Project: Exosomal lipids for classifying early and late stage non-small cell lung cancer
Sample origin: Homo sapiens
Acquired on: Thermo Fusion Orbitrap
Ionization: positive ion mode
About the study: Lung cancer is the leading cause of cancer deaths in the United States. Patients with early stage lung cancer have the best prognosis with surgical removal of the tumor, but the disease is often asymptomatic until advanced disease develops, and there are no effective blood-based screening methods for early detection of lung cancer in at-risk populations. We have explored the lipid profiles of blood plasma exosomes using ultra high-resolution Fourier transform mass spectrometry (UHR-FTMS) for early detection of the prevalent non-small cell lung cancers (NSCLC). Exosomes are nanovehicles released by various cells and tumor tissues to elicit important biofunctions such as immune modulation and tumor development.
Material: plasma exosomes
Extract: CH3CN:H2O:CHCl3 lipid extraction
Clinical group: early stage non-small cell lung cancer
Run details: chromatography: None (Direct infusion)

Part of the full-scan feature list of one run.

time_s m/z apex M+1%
510 356.069 4.4e4 -
521 204.084 4.8e4 -
521 269.138 4.3e4 -
532 877.805 9.3e5 -
532 195.138 4.6e4 -
532 220.182 4.1e4 -
537 810.601 7.8e5 -
537 848.770 6.5e5 -
537 898.786 5.3e5 -
537 879.741 5.3e5 -
537 761.588 5.2e5 -
537 393.298 6.7e4 -
537 287.277 6.0e4 -
537 359.204 5.6e4 -
537 301.205 4.9e4 -
537 227.128 4.6e4 -
537 285.170 4.4e4 -
537 441.298 4.2e4 -
537 531.468 4.1e4 -
537 760.219 3.8e4 -
542 215.125 5.6e4 -
542 565.450 4.8e4 -
542 1320.158 4.5e4 90
542 863.789 4.3e4 -
548 645.558 4.5e4 -
553 1213.820 8.2e4 -
553 537.169 4.7e4 -
553 626.484 4.2e4 -
564 257.247 4.3e4 -
564 1213.839 3.8e4 -
569 879.741 5.3e5 -
569 275.162 5.0e4 -
569 572.845 4.9e4 -
569 740.552 4.2e4 -
569 744.590 3.9e4 -
569 309.279 3.6e4 -
575 926.817 8.9e4 -
575 267.195 5.5e4 -
575 327.078 4.7e4 -
575 683.491 4.7e4 -
575 825.694 3.8e4 -
596 848.770 7.3e5 -
596 906.710 6.4e4 -
596 863.789 4.1e4 -
596 460.254 3.3e4 -
602 822.482 4.7e4 -
607 570.457 3.6e4 -
